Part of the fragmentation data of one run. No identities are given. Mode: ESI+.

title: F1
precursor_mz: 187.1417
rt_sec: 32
60.092 | 16; 67.051 | 16;
88.026 | 33; 103.006 | 16;
103.054 | 16; 104.993 | 16;
105.027 | 16; 108.085 | 16;
109.099 | 16; 111.041 | 16;
115.084 | 16; 145.096 | 67;
145.919 | 33; 187.143 | 100

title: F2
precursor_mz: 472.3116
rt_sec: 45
59.064 | 5; 84.085 | 5;
177.111 | 10; 219.137 | 10;
455.254 | 10; 472.311 | 100;
472.317 | 95

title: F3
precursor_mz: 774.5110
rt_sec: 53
558.355 | 11; 716.445 | 19;
716.461 | 15; 772.088 | 7;
774.500 | 100; 774.508 | 93;
774.516 | 74

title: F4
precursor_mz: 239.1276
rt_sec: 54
59.055 | 9; 105.035 | 13;
133.087 | 17; 163.072 | 100;
163.081 | 43; 177.111 | 9;
197.093 | 13; 221.111 | 9;
239.125 | 61; 239.129 | 79

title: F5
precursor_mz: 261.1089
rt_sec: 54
74.105 | 3; 105.004 | 3;
144.928 | 7; 161.061 | 3;
175.065 | 3; 178.046 | 3;
178.069 | 3; 191.093 | 3;
200.975 | 10; 261.109 | 100

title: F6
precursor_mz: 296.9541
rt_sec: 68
59.063 | 34; 69.070 | 22;
121.101 | 22; 149.127 | 22;
153.127 | 22; 157.121 | 22;
247.237 | 89; 247.243 | 66;
265.237 | 22; 265.244 | 89;
265.251 | 100; 265.255 | 100;
296.952 | 45

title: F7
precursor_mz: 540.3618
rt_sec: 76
59.067 | 5; 104.111 | 5;
297.182 | 5; 393.254 | 5;
406.347 | 5; 540.360 | 85;
540.367 | 100

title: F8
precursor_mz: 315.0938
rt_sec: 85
223.061 | 30; 248.240 | 30;
266.248 | 20; 266.264 | 30;
281.049 | 40; 298.264 | 30;
298.271 | 40; 298.279 | 80;
298.286 | 100

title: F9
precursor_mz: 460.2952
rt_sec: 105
363.301 | 58; 363.306 | 69;
363.314 | 100; 380.324 | 31;
380.333 | 58; 380.338 | 69;
380.346 | 42; 460.294 | 69;
460.300 | 63

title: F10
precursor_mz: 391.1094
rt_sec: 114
113.129 | 22; 113.132 | 28;
149.020 | 78; 149.025 | 100;
167.028 | 22; 167.033 | 33;
261.150 | 17; 279.159 | 28;
279.166 | 28; 391.105 | 11

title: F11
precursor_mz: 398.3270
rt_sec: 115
59.069 | 5; 135.123 | 5;
149.020 | 5; 268.100 | 5;
280.149 | 5; 296.128 | 5;
315.175 | 5; 325.217 | 5;
327.302 | 5; 338.796 | 5;
338.872 | 5; 338.971 | 5;
339.239 | 5; 340.262 | 10;
398.327 | 100

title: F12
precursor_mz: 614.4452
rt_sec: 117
59.060 | 3; 227.204 | 6;
597.405 | 10; 597.443 | 6;
614.439 | 100; 614.446 | 73;
614.453 | 53

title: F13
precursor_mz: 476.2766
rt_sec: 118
62.068 | 5; 335.256 | 10;
416.921 | 5; 458.252 | 16;
459.275 | 21; 476.271 | 63;
476.283 | 100

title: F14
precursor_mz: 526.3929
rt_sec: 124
116.944 | 16; 468.301 | 33;
509.383 | 51; 509.396 | 67;
526.388 | 100

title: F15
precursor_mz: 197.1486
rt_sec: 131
67.062 | 32; 113.029 | 32;
113.041 | 32; 136.981 | 32;
137.900 | 32; 151.052 | 32;
152.928 | 64; 155.077 | 64;
155.081 | 100

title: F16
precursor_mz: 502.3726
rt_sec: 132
147.081 | 4; 359.208 | 9;
361.273 | 17; 485.323 | 9;
485.333 | 17; 485.345 | 22;
485.354 | 17; 500.821 | 9;
502.369 | 100; 502.375 | 96

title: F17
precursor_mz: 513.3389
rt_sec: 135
105.108 | 7; 184.107 | 7;
203.084 | 7; 393.107 | 7;
409.140 | 7; 412.163 | 7;
455.480 | 7; 468.826 | 7;
468.869 | 7; 472.129 | 7;
482.516 | 7; 495.331 | 7;
496.376 | 7; 510.087 | 7;
513.334 | 100

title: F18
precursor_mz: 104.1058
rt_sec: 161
58.067 | 3; 60.052 | 3;
60.080 | 6; 60.088 | 3;
62.050 | 3; 62.081 | 6;
72.086 | 3; 104.102 | 35;
104.107 | 100; 104.110 | 44

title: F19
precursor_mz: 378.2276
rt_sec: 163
319.185 | 77; 319.192 | 68;
319.197 | 100; 319.202 | 59;
320.205 | 9; 378.229 | 82

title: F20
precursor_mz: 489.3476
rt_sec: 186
59.076 | 8; 62.064 | 8;
348.334 | 8; 385.197 | 8;
428.298 | 8; 471.323 | 15;
487.845 | 8; 489.341 | 53;
489.350 | 100

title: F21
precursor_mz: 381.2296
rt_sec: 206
102.132 | 9; 216.949 | 9;
321.197 | 43; 321.204 | 100;
321.217 | 86; 322.200 | 9;
322.210 | 29; 381.232 | 52

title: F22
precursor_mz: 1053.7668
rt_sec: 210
87.043 | 4; 295.134 | 4;
665.535 | 4; 713.982 | 4;
992.280 | 4; 993.183 | 4;
993.633 | 4; 993.954 | 4;
996.615 | 4; 1001.027 | 4;
1010.342 | 4; 1010.450 | 4;
1021.357 | 4; 1022.703 | 4;
1022.924 | 4; 1033.612 | 4;
1053.760 | 100; 1053.769 | 73;
1053.782 | 64

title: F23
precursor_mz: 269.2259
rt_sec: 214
57.074 | 4; 81.069 | 8;
93.069 | 12; 133.095 | 8;
145.102 | 8; 173.136 | 8;
185.129 | 8; 189.161 | 12;
199.145 | 8; 211.165 | 4;
213.161 | 8; 225.117 | 4;
227.144 | 4; 227.172 | 4;
251.002 | 4; 251.073 | 4;
251.131 | 4; 251.149 | 4;
251.214 | 4; 269.224 | 77;
269.229 | 100

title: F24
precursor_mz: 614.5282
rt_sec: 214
281.238 | 51; 317.256 | 51;
317.266 | 100; 317.281 | 67;
579.501 | 67; 597.471 | 51;
597.509 | 67

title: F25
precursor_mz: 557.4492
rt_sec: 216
133.085 | 16; 548.907 | 100;
548.914 | 100; 557.448 | 84;
557.454 | 51

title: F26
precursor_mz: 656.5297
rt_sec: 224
59.063 | 5; 547.355 | 9;
563.836 | 5; 571.775 | 5;
594.842 | 5; 656.522 | 100;
656.533 | 62

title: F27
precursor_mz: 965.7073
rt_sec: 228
52.007 | 4; 905.387 | 4;
922.064 | 4; 934.479 | 4;
934.548 | 4; 965.704 | 100;
965.717 | 65

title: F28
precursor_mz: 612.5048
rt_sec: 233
297.238 | 4; 315.240 | 4;
357.061 | 4; 577.475 | 7;
595.455 | 4; 595.462 | 7;
595.476 | 9; 595.497 | 7;
612.504 | 100

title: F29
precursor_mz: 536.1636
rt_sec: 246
281.047 | 12; 281.051 | 22;
503.092 | 10; 503.102 | 12;
503.114 | 8; 519.136 | 10;
519.146 | 10; 527.391 | 8;
536.165 | 96; 536.172 | 100

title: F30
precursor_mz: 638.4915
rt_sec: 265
629.467 | 28; 629.939 | 28;
638.496 | 100

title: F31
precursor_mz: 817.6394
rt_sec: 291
115.075 | 3; 386.361 | 3;
691.439 | 3; 693.704 | 3;
755.819 | 3; 756.033 | 3;
756.480 | 3; 757.432 | 3;
757.926 | 3; 764.576 | 3;
773.793 | 3; 781.507 | 3;
800.637 | 6; 817.638 | 100;
817.646 | 77

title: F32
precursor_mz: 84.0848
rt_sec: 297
84.043 | 5; 84.083 | 100;
84.085 | 39

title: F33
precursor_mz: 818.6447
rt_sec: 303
528.893 | 4; 728.582 | 7;
730.933 | 4; 730.987 | 4;
731.075 | 4; 734.065 | 4;
756.770 | 4; 756.820 | 4;
801.616 | 7; 818.642 | 100;
818.654 | 56

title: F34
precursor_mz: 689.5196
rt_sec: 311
59.070 | 6; 684.557 | 11;
689.523 | 100

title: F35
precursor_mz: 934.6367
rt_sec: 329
355.126 | 5; 704.759 | 5;
731.389 | 5; 749.389 | 5;
749.447 | 5; 750.728 | 5;
754.771 | 5; 805.466 | 10;
917.581 | 5; 931.724 | 5;
934.629 | 69; 934.642 | 100

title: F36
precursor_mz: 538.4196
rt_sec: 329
281.047 | 19; 282.042 | 12;
417.029 | 12; 505.103 | 12;
521.112 | 13; 536.774 | 13;
538.412 | 70; 538.418 | 100

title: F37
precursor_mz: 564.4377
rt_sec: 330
89.123 | 4; 564.431 | 100;
564.442 | 87

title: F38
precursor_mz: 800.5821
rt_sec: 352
782.529 | 22; 782.548 | 22;
782.564 | 50; 782.572 | 22;
782.580 | 22; 782.596 | 28;
800.579 | 100; 800.591 | 61

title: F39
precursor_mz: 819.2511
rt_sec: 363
59.066 | 4; 475.839 | 4;
724.572 | 4; 725.869 | 4;
729.788 | 4; 730.826 | 4;
758.426 | 4; 819.241 | 59;
819.249 | 100

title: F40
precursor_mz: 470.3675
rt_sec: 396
59.059 | 5; 210.752 | 5;
270.247 | 5; 303.007 | 5;
340.714 | 5; 353.201 | 5;
370.731 | 5; 381.974 | 5;
385.162 | 5; 409.858 | 5;
410.199 | 5; 410.308 | 5;
411.849 | 5; 412.222 | 5;
470.367 | 100; 470.373 | 55

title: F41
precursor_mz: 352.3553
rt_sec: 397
59.062 | 4; 73.875 | 4;
74.093 | 8; 74.101 | 19;
251.171 | 4; 266.998 | 4;
289.198 | 4; 352.351 | 100;
352.359 | 69

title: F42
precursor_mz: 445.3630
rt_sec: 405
59.062 | 84; 59.072 | 33;
316.255 | 33; 341.003 | 33;
428.375 | 100; 428.390 | 84;
429.092 | 84; 445.364 | 100

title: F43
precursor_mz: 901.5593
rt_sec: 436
624.496 | 36; 624.503 | 47;
624.517 | 42; 884.500 | 36;
884.517 | 21; 884.534 | 36;
901.562 | 100

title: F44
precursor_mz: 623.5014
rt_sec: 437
128.955 | 4; 623.495 | 75;
623.506 | 100

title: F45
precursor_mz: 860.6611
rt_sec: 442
780.505 | 14; 780.528 | 28;
860.658 | 100; 860.671 | 93

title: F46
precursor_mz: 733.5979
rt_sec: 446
651.619 | 11; 675.508 | 39;
675.515 | 39; 675.526 | 61;
675.534 | 100; 675.541 | 94;
675.548 | 100; 675.559 | 61;
733.591 | 66; 733.603 | 38

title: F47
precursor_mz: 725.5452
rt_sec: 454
229.809 | 4; 663.655 | 4;
664.019 | 4; 665.695 | 4;
694.232 | 9; 725.539 | 69;
725.547 | 100

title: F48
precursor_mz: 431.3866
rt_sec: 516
57.071 | 2; 165.085 | 9;
165.090 | 15; 431.388 | 100

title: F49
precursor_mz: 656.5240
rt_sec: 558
117.069 | 5; 267.211 | 9;
337.272 | 32; 337.277 | 19;
639.471 | 9; 639.492 | 19;
639.500 | 32; 656.526 | 100

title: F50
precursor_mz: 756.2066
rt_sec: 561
146.983 | 50; 153.160 | 50;
184.069 | 100; 732.561 | 100

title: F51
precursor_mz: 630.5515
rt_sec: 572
203.173 | 4; 285.245 | 4;
293.223 | 4; 385.290 | 4;
572.438 | 4; 589.749 | 4;
595.483 | 4; 613.477 | 4;
628.567 | 4; 630.545 | 100;
630.556 | 64

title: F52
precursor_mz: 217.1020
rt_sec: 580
89.060 | 10; 98.973 | 10;
98.976 | 25; 158.008 | 30;
158.012 | 40; 158.019 | 25;
158.032 | 10; 175.981 | 10;
217.101 | 80; 217.105 | 100

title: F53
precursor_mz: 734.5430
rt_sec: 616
721.468 | 12; 721.483 | 31;
721.491 | 37; 721.498 | 43;
721.510 | 43; 721.517 | 37;
721.525 | 25; 721.536 | 25;
734.540 | 100; 734.552 | 100

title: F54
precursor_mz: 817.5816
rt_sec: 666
759.560 | 20; 759.614 | 40;
759.645 | 50; 760.572 | 30;
817.576 | 100

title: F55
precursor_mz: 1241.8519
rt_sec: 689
808.584 | 10; 1198.870 | 10;
1199.403 | 10; 1219.865 | 10;
1241.834 | 32; 1241.854 | 100;
1241.864 | 79

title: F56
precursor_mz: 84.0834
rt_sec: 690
68.049 | 5; 84.080 | 80;
84.083 | 100; 84.086 | 40

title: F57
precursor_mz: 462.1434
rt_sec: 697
223.059 | 9; 341.021 | 22;
429.077 | 17; 429.088 | 39;
429.094 | 17; 445.107 | 57;
445.113 | 65; 445.125 | 83;
445.131 | 48; 445.140 | 30;
462.141 | 100; 462.150 | 87

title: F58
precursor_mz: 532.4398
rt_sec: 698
143.011 | 16; 329.209 | 16;
329.217 | 20; 329.224 | 16;
514.958 | 8; 515.391 | 33;
515.398 | 100; 515.404 | 100;
515.417 | 83; 515.423 | 79;
515.430 | 54; 515.443 | 25;
532.440 | 95

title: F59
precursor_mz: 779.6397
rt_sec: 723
721.574 | 45; 721.586 | 55;
721.601 | 45; 721.612 | 55;
779.639 | 100

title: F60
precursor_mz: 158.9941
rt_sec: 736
54.990 | 5; 75.060 | 10;
98.973 | 61; 98.979 | 100;
98.986 | 24; 158.992 | 23;
158.997 | 28

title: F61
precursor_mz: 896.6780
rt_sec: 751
838.588 | 14; 838.596 | 14;
838.605 | 42; 838.621 | 47;
838.629 | 42; 838.641 | 47;
896.665 | 100; 896.674 | 56;
896.691 | 42

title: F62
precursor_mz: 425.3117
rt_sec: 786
59.061 | 4; 324.237 | 4;
365.137 | 4; 367.195 | 4;
369.244 | 4; 372.119 | 4;
380.335 | 4; 383.328 | 4;
395.793 | 4; 425.307 | 100;
425.315 | 82

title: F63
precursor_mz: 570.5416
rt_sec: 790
84.096 | 7; 551.632 | 7;
553.435 | 13; 570.537 | 87;
570.544 | 100

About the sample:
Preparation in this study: Plasma lipid extraction; UPLC (ACQUITY H-Class) coupled to TripleTOF 5600 mass spectrometer.
Sample: run type: pooled QC
Project: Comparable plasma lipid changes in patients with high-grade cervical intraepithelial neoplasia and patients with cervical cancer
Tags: Cervical cancer, Lipid metabolism
Repository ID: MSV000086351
